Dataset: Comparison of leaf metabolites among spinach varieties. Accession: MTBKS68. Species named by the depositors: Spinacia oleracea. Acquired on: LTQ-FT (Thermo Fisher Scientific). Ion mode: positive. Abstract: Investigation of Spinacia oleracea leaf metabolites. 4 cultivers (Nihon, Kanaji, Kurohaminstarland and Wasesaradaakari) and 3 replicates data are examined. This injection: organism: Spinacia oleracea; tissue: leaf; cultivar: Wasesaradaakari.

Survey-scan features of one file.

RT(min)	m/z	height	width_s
50.53	249.181	1.1e4	81
50.53	1495.751	1.0e4	83
50.53	778.557	9.1e3	20
50.53	757.573	8.5e3	46
50.56	615.498	3.5e4	35
50.56	376.031	2.5e4	31
50.56	607.265	2.5e4	173
50.56	235.165	1.6e4	16
50.56	799.534	1.4e4	43
50.56	304.641	8.9e3	95
50.56	189.018	8.2e3	27
50.56	756.583	7.1e3	45
50.56	1123.714	5.1e3	20
50.59	1214.780	1.4e4	77
50.59	810.399	5.8e3	18
50.62	616.408	1.5e4	22
50.62	382.029	1.3e4	51
50.62	794.543	7.8e3	37
50.66	236.184	3.6e4	14
50.66	616.502	1.7e4	26
50.66	352.244	7.0e3	29
50.66	810.433	5.8e3	20
50.66	188.021	5.5e3	27
50.69	402.811	7.0e3	12
50.72	777.552	1.9e4	33
50.72	1385.829	8.1e3	28
50.76	808.594	1.5e4	30
50.76	782.587	8.8e3	16
50.76	738.479	8.0e3	20
50.82	235.177	2.0e4	62
50.82	394.299	1.1e4	15
50.82	810.880	4.8e3	22
50.85	236.184	3.5e4	10
50.85	583.415	1.2e4	12
50.89	617.420	3.6e4	15
50.89	601.425	2.8e4	16
50.89	602.428	2.5e4	8
50.89	380.037	8.4e3	22
50.92	382.029	1.2e4	10
50.92	757.526	8.8e3	91
50.92	728.522	6.2e3	21
50.95	599.409	2.3e4	27
50.95	644.591	1.8e4	127
50.95	394.311	8.2e3	13
50.95	188.020	6.9e3	13
50.95	304.637	5.6e3	36
50.95	612.291	4.3e3	14
50.98	871.574	1.4e4	171
50.98	658.510	5.2e3	23
51.01	450.379	1.9e4	13
51.01	188.019	1.1e4	11
51.04	541.281	1.3e4	16
51.04	1253.536	9.0e3	13
51.04	810.902	8.4e3	9
51.04	376.023	7.0e3	16
51.04	1139.589	6.8e3	16
51.04	811.920	6.5e3	21
51.07	667.607	1.2e4	86
51.07	872.578	1.1e4	71
51.07	553.261	9.2e3	10
51.07	1288.174	7.5e3	17
51.07	758.577	4.8e3	12
51.10	968.594	1.2e4	14
51.10	188.019	1.1e4	15
51.10	189.018	7.0e3	14
51.10	249.206	5.2e3	14
51.13	834.541	1.2e4	52
51.13	377.034	4.4e3	26
51.18	1124.617	7.6e3	58
51.18	610.268	6.5e3	34
51.21	619.437	3.6e4	15
51.21	601.425	2.2e4	17
51.21	382.029	1.5e4	73
51.21	188.018	5.6e3	31
51.24	629.274	1.2e4	28
51.24	612.208	7.5e3	31
51.24	1118.661	5.6e3	100
51.27	732.562	2.9e4	21
51.27	607.254	2.0e4	14
51.27	304.144	1.4e4	26
51.27	336.326	1.2e4	10
51.27	188.019	1.1e4	23
51.27	1133.743	7.4e3	27
51.27	303.636	5.6e3	15
51.30	1141.659	1.8e4	189
51.30	683.576	1.1e4	31
51.30	583.415	1.1e4	10
51.30	607.246	1.0e4	30
51.30	810.434	6.6e3	31
51.30	117.590	5.3e3	26
51.33	841.466	1.5e4	25
51.33	585.452	8.1e3	9
51.33	618.420	7.5e3	22
51.33	810.882	6.1e3	17
51.35	1215.564	3.5e4	39
51.35	303.640	2.3e4	21
51.35	303.649	2.3e4	32
51.35	303.651	2.3e4	30
51.35	303.642	2.3e4	26
51.35	1215.600	1.1e4	10
51.38	645.247	1.7e4	30
51.38	202.433	1.2e4	21
51.38	683.075	9.9e3	90
51.38	1102.732	4.5e3	10
51.41	304.149	2.3e4	21
51.41	780.527	1.9e4	13
51.41	740.523	7.8e3	19
51.44	1213.578	4.0e4	19
51.44	266.233	1.5e4	72
51.44	610.300	1.5e4	34
51.44	655.276	1.3e4	18
51.47	376.032	4.4e4	35
51.47	378.029	2.8e4	29
51.47	394.317	1.6e4	20
51.47	202.431	1.1e4	16
51.47	607.221	7.9e3	11
51.56	235.179	4.1e4	18
51.56	1495.757	1.4e4	42
51.56	811.403	6.8e3	20
51.56	380.024	5.8e3	18
51.59	643.588	3.6e4	194
51.59	666.604	2.9e4	238
51.59	235.165	1.3e4	11
51.59	1126.688	1.0e4	74
51.59	379.030	4.5e3	48
51.62	956.632	2.4e4	26
51.62	303.642	1.8e4	11
51.62	778.547	1.7e4	15
51.62	683.576	1.2e4	102
51.62	743.542	7.8e3	34
51.69	1215.784	7.8e3	92
51.69	609.312	6.7e3	26
51.72	380.042	5.5e3	46
51.72	304.634	3.7e3	17
51.75	615.499	1.2e4	19
51.75	188.019	1.0e4	9
51.75	376.023	4.2e3	17
51.75	304.644	3.3e3	15
51.78	304.641	8.0e3	13
51.78	394.308	6.3e3	13
51.78	1139.586	5.1e3	15
51.81	235.182	2.8e4	8
51.81	585.452	8.8e3	17
51.81	553.596	8.2e3	19
51.81	482.405	6.2e3	13
51.81	378.020	4.5e3	19
51.84	609.264	2.5e4	168
51.84	188.019	1.3e4	32
51.84	824.553	8.7e3	17
51.87	378.026	1.9e4	110
51.87	377.036	4.2e3	13
51.91	740.522	9.1e3	26
51.94	1287.172	1.5e4	158
51.94	1088.638	1.1e4	17
51.97	402.811	9.9e3	64
51.97	716.582	5.8e3	13
51.97	810.880	5.7e3	111
51.97	1118.661	5.4e3	21
51.97	1142.656	3.9e3	11
52.00	376.042	2.9e4	19
52.00	376.029	2.5e4	254
52.00	699.596	9.5e3	57
52.00	614.483	7.9e3	11
52.00	189.018	6.6e3	19
52.03	1286.169	1.5e4	136
52.03	266.232	1.3e4	36
52.03	1288.174	7.9e3	84
52.03	188.018	6.8e3	15
52.10	380.037	7.7e3	28
52.10	885.554	7.4e3	27
52.13	599.410	2.1e4	35
52.13	778.510	1.8e4	13
52.13	617.420	1.7e4	35
52.13	783.466	1.4e4	15
52.13	799.440	1.2e4	11
52.13	1101.720	9.4e3	19
52.13	1124.616	9.0e3	71
52.13	1201.770	8.6e3	51
52.13	792.527	8.2e3	9
52.13	780.528	7.7e3	27
52.13	1123.746	4.0e3	15
52.16	619.436	1.2e4	23
52.16	304.641	9.2e3	58
52.16	608.267	7.2e3	34
52.16	403.312	7.0e3	35
52.16	235.165	6.8e3	41
52.16	304.644	3.2e3	13
52.19	394.320	6.5e3	17
52.19	612.289	4.8e3	30
52.19	379.033	3.8e3	16
52.19	378.020	3.6e3	10
52.22	419.294	1.2e4	15
52.22	700.536	8.1e3	19
52.22	189.017	5.9e3	10
52.22	552.499	5.7e3	22
52.29	601.425	1.8e4	23
52.29	767.455	6.0e3	14
52.29	236.180	5.2e3	56
52.29	633.414	4.4e3	14
52.32	584.423	2.2e4	22
52.32	1495.751	7.8e3	58
52.35	583.415	1.9e4	27
52.35	607.264	1.5e4	31
52.35	1121.641	1.5e4	48
52.35	810.378	6.6e3	99
52.35	714.567	5.1e3	18
52.35	1125.618	3.2e3	16
52.35	757.527	2.8e3	26
52.42	1123.743	5.3e3	35
52.45	607.255	3.3e4	18
52.49	189.018	6.4e3	45
52.49	810.433	5.4e3	20
52.49	304.637	5.0e3	83
52.49	380.042	3.6e3	29
52.49	304.645	3.5e3	44
52.52	266.232	9.9e3	32
52.52	699.596	6.3e3	38
52.55	541.281	7.2e3	26
52.55	280.248	4.9e3	22
52.55	117.590	4.7e3	16
52.59	984.354	8.5e3	16
52.59	394.313	6.0e3	31
52.59	539.628	5.7e3	16
52.59	570.325	5.2e3	28
52.62	403.312	5.9e3	39
52.62	653.572	5.7e3	52
52.62	377.036	4.1e3	12
52.66	778.512	9.6e3	14
52.66	304.641	8.6e3	60
52.66	970.610	7.2e3	16
52.66	799.440	6.5e3	8
52.66	609.243	4.4e3	20
52.69	470.357	7.3e3	89
52.73	188.020	8.7e3	16
52.73	610.305	3.9e3	33
52.76	236.184	3.7e4	8
52.76	553.262	1.1e4	81
52.76	394.822	4.0e3	8
52.76	1125.623	3.0e3	8
52.79	1114.728	9.2e3	34
52.79	780.555	4.7e3	14
52.79	236.177	3.9e3	48
52.79	379.030	3.2e3	25
52.83	767.788	6.6e3	12
52.90	612.208	8.9e3	81
52.90	235.165	7.7e3	23
52.90	1103.702	7.0e3	36
52.90	740.522	5.8e3	43
52.90	379.033	3.7e3	19
52.97	811.920	8.9e3	109
52.97	380.041	3.5e3	13
53.03	188.019	1.1e4	59
53.09	561.843	4.2e3	16
53.09	188.021	3.4e3	14
53.12	376.030	1.9e4	95
53.12	610.268	6.2e3	133
53.15	1122.645	7.8e3	56
53.15	982.648	6.6e3	11
53.18	189.018	6.7e3	46
53.18	607.275	5.2e3	23
53.18	376.023	3.3e3	36
53.21	655.377	1.2e4	18
53.21	1225.696	1.2e4	25
53.24	599.429	3.3e4	18
53.24	299.701	1.1e4	16
53.24	299.708	9.0e3	23
53.24	716.029	6.6e3	11
53.27	299.706	2.6e4	16
53.27	587.467	1.7e4	18
53.27	771.503	1.7e4	23
53.27	781.566	1.7e4	20
53.27	639.403	1.5e4	23
53.27	617.401	1.3e4	20
53.27	617.431	1.3e4	12
53.27	749.520	1.2e4	16
53.27	394.237	1.0e4	18
53.27	299.710	7.2e3	18
53.27	455.400	4.6e3	12
53.30	1357.798	8.0e3	20
53.30	617.440	6.7e3	23
53.30	767.568	3.9e3	12
53.30	378.020	3.5e3	34
53.33	633.415	8.4e3	18
53.33	299.700	6.5e3	20
53.33	104.161	6.4e3	11
53.33	766.532	6.1e3	25
53.33	379.032	3.8e3	15
53.36	780.563	3.3e4	23
53.36	249.181	7.7e3	72
53.36	766.514	6.2e3	23
53.36	117.590	5.9e3	29
53.36	767.517	5.0e3	14
53.36	379.043	3.7e3	13
53.39	787.477	1.7e4	29
53.39	266.233	1.1e4	36
53.39	836.590	6.9e3	16
53.42	188.019	9.0e3	47
53.45	236.184	4.3e4	13
53.45	235.177	1.8e4	14
53.45	1114.729	6.7e3	23
53.45	1124.747	4.5e3	20
53.48	378.030	2.0e4	29
53.48	810.378	4.3e3	39
53.48	1123.746	2.6e3	12
53.51	1125.622	3.3e3	12
53.54	683.576	9.9e3	39
53.54	402.811	9.2e3	66
53.57	1495.725	9.1e3	29
53.57	394.323	8.1e3	20
53.57	756.518	2.6e3	14
53.60	565.404	2.9e4	18
53.60	435.289	1.4e4	18
53.60	780.526	9.5e3	27
53.63	600.396	1.8e4	16
53.63	599.373	7.8e3	14
53.63	299.701	7.3e3	14
53.63	583.399	6.1e3	22
53.66	810.399	5.7e3	30
53.69	612.208	7.4e3	12
53.72	236.184	3.7e4	11
53.72	683.075	8.5e3	35
53.75	740.522	7.1e3	28
53.75	834.541	6.9e3	31
53.78	600.398	7.6e3	11
53.78	236.179	4.1e3	71
53.78	377.025	2.9e3	27
53.78	377.032	2.8e3	17
53.81	810.900	8.5e3	11
53.84	653.573	6.8e3	24
53.84	1201.770	6.8e3	13
53.84	403.312	4.6e3	29
53.87	479.410	1.8e4	19
53.87	811.919	5.9e3	17
53.87	742.539	5.7e3	15
53.93	612.208	5.4e3	15
53.93	1288.173	4.2e3	14
53.93	235.165	3.2e3	8
53.97	1101.723	8.9e3	23
53.97	871.575	5.1e3	19
53.97	808.558	4.9e3	14
53.97	235.174	3.2e3	51
54.00	813.492	2.3e4	20
54.00	1119.661	2.7e3	26
54.00	379.033	2.7e3	14
54.03	189.018	5.7e3	44
54.03	470.357	5.2e3	20
54.03	1115.732	5.2e3	26
54.06	188.019	8.6e3	29
54.06	728.535	7.9e3	12
54.06	859.489	5.1e3	16
54.06	727.364	4.7e3	34
54.06	813.454	2.2e3	12
54.10	236.184	4.0e4	14
54.10	729.037	1.2e4	14
54.10	808.585	9.6e3	39
54.10	1120.729	6.2e3	44
54.10	1197.681	6.1e3	12
54.10	1218.776	5.1e3	33
54.10	872.579	3.8e3	24
54.13	407.245	2.6e4	14
54.13	792.547	1.1e4	18
54.13	1385.817	8.5e3	37
54.13	477.394	6.2e3	26
54.13	608.268	6.1e3	16
54.16	235.182	2.1e4	12
54.20	864.612	5.6e3	24
54.20	757.526	5.2e3	23
54.20	783.574	2.5e3	14
54.23	860.609	6.5e3	23
54.23	862.562	3.3e3	27
54.26	795.011	1.9e4	33
54.26	615.490	1.2e4	31
54.26	565.404	1.1e4	16
54.26	613.502	4.5e3	26
54.26	862.023	4.2e3	23
54.26	775.554	3.4e3	22
54.26	859.563	2.0e3	12
54.30	1150.567	1.2e4	33
54.30	585.451	9.5e3	27
54.30	1009.710	8.7e3	18
54.30	846.593	7.5e3	31
54.30	567.419	4.5e3	12
54.30	871.574	4.5e3	31
54.30	306.742	3.7e3	17
54.30	1147.759	2.9e3	19
54.33	862.605	2.8e4	29
54.33	876.621	1.3e4	29
54.33	699.596	7.7e3	31
54.33	834.573	4.7e3	18
54.33	797.486	2.2e3	12
54.37	407.746	2.2e4	14
54.37	892.616	1.4e4	20
54.37	716.582	4.3e3	28
54.40	407.245	2.4e4	27
54.40	776.540	2.3e4	33
54.40	794.510	2.0e4	33
54.40	845.590	1.5e4	31
54.40	820.594	1.2e4	35
54.40	859.605	1.1e4	27
54.40	654.509	9.8e3	33
